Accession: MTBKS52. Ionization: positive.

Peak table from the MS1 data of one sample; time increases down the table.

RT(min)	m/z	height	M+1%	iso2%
17.21	505.431	2.1e1	-	-
17.22	650.641	7.8e1	-	-
17.22	587.524	3.8e1	-	-
17.22	512.511	3.5e1	-	-
17.22	677.655	3.1e1	-	-
17.22	569.585	2.7e1	-	-
17.22	544.467	2.5e1	-	-
17.22	653.677	2.4e1	-	-
17.22	593.576	5.4e1	-	-
17.22	588.539	5.4e1	-	-
17.22	577.539	4.9e1	-	-
17.22	399.301	4.3e1	-	-
17.22	704.676	4.2e1	-	-
17.22	547.489	3.1e1	-	-
17.22	129.989	2.3e1	-	-
17.22	773.625	1.7e1	-	-
17.23	610.610	7.7e1	-	-
17.23	664.660	7.3e1	-	-
17.23	564.538	7.2e1	-	-
17.23	568.569	7.2e1	-	-
17.23	540.541	6.0e1	-	-
17.23	678.671	5.8e1	-	-
17.23	649.632	4.6e1	-	-
17.23	532.476	3.2e1	-	-
17.23	484.385	2.2e1	-	-
17.24	646.619	7.5e1	-	-
17.24	636.630	7.3e1	-	-
17.24	676.656	6.7e1	-	-
17.24	619.579	6.5e1	-	-
17.24	652.662	5.3e1	-	-
17.24	441.297	4.8e1	-	-
17.24	406.333	3.4e1	-	-
17.24	391.284	2.8e1	-	-
17.24	687.654	2.2e1	-	-
17.24	226.955	2.1e1	-	-
17.24	796.527	1.7e1	-	-
17.25	632.600	7.8e1	-	-
17.25	630.571	7.1e1	-	-
17.25	565.536	5.0e1	-	-
17.25	656.605	4.2e1	-	-
17.25	265.961	2.7e1	-	-
17.26	621.601	5.0e1	-	-
17.26	560.512	4.6e1	-	-
17.26	487.360	3.6e1	-	-
17.26	720.717	3.4e1	-	-
17.26	726.646	3.4e1	-	-
17.26	102.090	3.1e1	-	-
17.26	424.363	2.6e1	-	-
17.26	480.440	2.1e1	-	-
17.27	566.556	7.9e1	-	-
17.27	582.582	7.2e1	-	-
17.27	660.622	6.4e1	-	-
17.27	567.563	5.2e1	-	-
17.27	737.547	4.8e1	-	-
17.27	524.509	4.6e1	-	-
17.27	419.309	3.7e1	-	-
17.27	508.484	3.4e1	-	-
17.27	640.569	3.4e1	-	-
17.27	217.107	3.3e1	-	-
17.27	556.562	3.1e1	-	-
17.27	659.530	2.1e1	-	-
17.28	652.650	5.6e1	-	-
17.28	443.329	5.1e1	30	-
17.28	663.648	4.2e1	-	-
17.28	526.513	4.1e1	-	-
17.28	553.539	4.1e1	-	-
17.28	714.643	3.9e1	-	-
17.28	534.486	3.7e1	-	-
17.28	445.319	3.6e1	-	-
17.28	659.628	3.4e1	-	-
17.28	525.507	2.8e1	-	-
17.28	529.442	2.6e1	-	-
17.28	605.557	5.7e1	-	-
17.28	551.521	4.3e1	-	-
17.28	600.539	4.0e1	-	-
17.28	511.495	2.4e1	-	-
17.28	484.371	2.1e1	-	-
17.28	518.452	1.9e1	-	-
17.29	737.537	6.0e1	-	-
17.29	573.490	3.8e1	-	-
17.29	718.692	3.7e1	-	-
17.29	509.479	2.2e1	-	-
17.29	532.484	2.1e1	-	-
17.30	701.410	8.2e1	56	-
17.30	596.604	6.5e1	-	-
17.30	844.634	4.6e1	-	-
17.30	401.284	4.3e1	-	-
17.30	496.470	4.1e1	-	-
17.31	721.503	4.5e1	-	-
17.31	655.576	2.7e1	-	-
17.31	1356.931	2.5e1	-	-
17.31	734.697	2.0e1	-	-
17.32	688.662	5.5e1	-	-
17.32	595.592	4.4e1	-	-
17.32	722.508	4.0e1	-	-
17.32	520.477	3.8e1	-	-
17.32	845.623	3.0e1	-	-
17.32	313.239	2.6e1	-	-
17.32	555.447	1.5e1	-	-
17.33	576.536	7.0e1	-	-
17.33	676.665	6.0e1	-	-
17.33	647.619	4.3e1	-	-
17.33	672.633	4.2e1	-	-
17.33	399.311	3.8e1	-	-
17.33	1348.864	3.5e1	-	-
17.33	445.316	3.5e1	-	-
17.33	563.509	3.5e1	-	-
17.33	754.691	2.8e1	-	-
17.33	664.664	6.4e1	-	-
17.33	665.659	4.9e1	-	-
17.33	630.578	4.8e1	-	-
17.33	413.274	3.9e1	-	-
17.33	549.499	3.8e1	-	-
17.33	960.577	3.0e1	-	-
17.33	559.491	2.9e1	-	-
17.33	671.607	2.8e1	-	-
17.33	1371.941	1.7e1	-	-
17.34	561.502	3.6e1	-	-
17.34	723.502	2.1e1	-	-
17.34	666.492	2.1e1	-	-
17.34	532.371	1.7e1	-	-
17.35	602.552	6.6e1	-	-
17.35	182.189	5.8e1	-	-
17.35	357.257	5.0e1	-	-
17.35	508.475	3.8e1	-	-
17.35	452.401	2.5e1	-	-
17.35	371.284	2.5e1	-	-
17.35	408.367	1.9e1	-	-
17.36	540.532	5.9e1	-	-
17.36	536.506	5.8e1	-	-
17.36	574.519	5.0e1	-	-
17.36	601.525	4.1e1	-	-
17.36	716.683	3.8e1	-	-
17.36	539.532	3.6e1	-	-
17.36	273.166	2.9e1	-	-
17.36	893.474	1.8e1	-	-
17.36	479.421	1.4e1	-	-
17.37	619.583	5.5e1	-	-
17.37	570.573	3.6e1	-	-
17.37	217.103	3.3e1	-	-
17.37	529.439	2.7e1	-	-
17.37	669.593	2.6e1	-	-
17.37	226.952	1.8e1	-	-
17.38	590.556	7.6e1	-	-
17.38	605.572	6.3e1	-	-
17.38	563.519	5.3e1	-	-
17.38	473.349	2.8e1	-	-
17.38	775.575	1.9e1	-	-
17.38	327.240	1.9e1	-	-
17.39	662.643	7.2e1	-	-
17.39	650.645	7.0e1	-	-
17.39	678.655	6.2e1	-	-
17.39	567.554	4.9e1	-	-
17.39	599.507	3.3e1	-	-
17.39	541.538	2.7e1	-	-
17.39	626.656	2.2e1	-	-
17.39	706.514	2.2e1	-	-
17.39	410.348	1.5e1	-	-
17.39	644.598	5.7e1	-	-
17.39	579.557	5.5e1	-	-
17.39	630.589	5.4e1	-	-
17.39	642.590	4.7e1	-	-
17.39	635.622	4.4e1	-	-
17.39	391.284	2.5e1	-	-
17.39	542.564	2.4e1	-	-
17.40	593.569	6.8e1	-	-
17.40	582.592	6.5e1	-	-
17.40	554.553	6.2e1	-	-
17.40	550.522	6.1e1	-	-
17.40	579.549	5.8e1	-	-
17.40	487.352	4.1e1	-	-
17.40	657.585	3.7e1	-	-
17.40	546.484	3.7e1	-	-
17.40	547.494	3.7e1	-	-
17.40	526.418	2.9e1	-	-
17.40	673.631	2.4e1	-	-
17.41	604.573	8.4e1	-	-
17.41	590.548	7.6e1	-	-
17.41	603.543	5.2e1	-	-
17.41	581.570	5.2e1	-	-
17.41	656.596	4.8e1	-	-
17.41	586.509	4.7e1	-	-
17.41	684.638	3.8e1	-	-
17.41	559.480	3.3e1	-	-
17.41	498.498	3.0e1	-	-
17.42	618.587	8.2e1	-	-
17.42	552.543	7.2e1	-	-
17.42	568.571	5.7e1	-	-
17.42	524.506	5.5e1	-	-
17.42	577.539	4.7e1	-	-
17.42	521.472	3.3e1	-	-
17.42	545.480	2.5e1	-	-
17.42	492.438	2.1e1	-	-
17.42	768.707	1.9e1	-	-
17.43	686.632	5.2e1	-	-
17.43	692.687	4.4e1	-	-
17.43	401.282	4.3e1	-	-
17.43	510.486	3.2e1	-	-
17.43	533.359	2.1e1	-	-
17.44	664.662	8.2e1	46	-
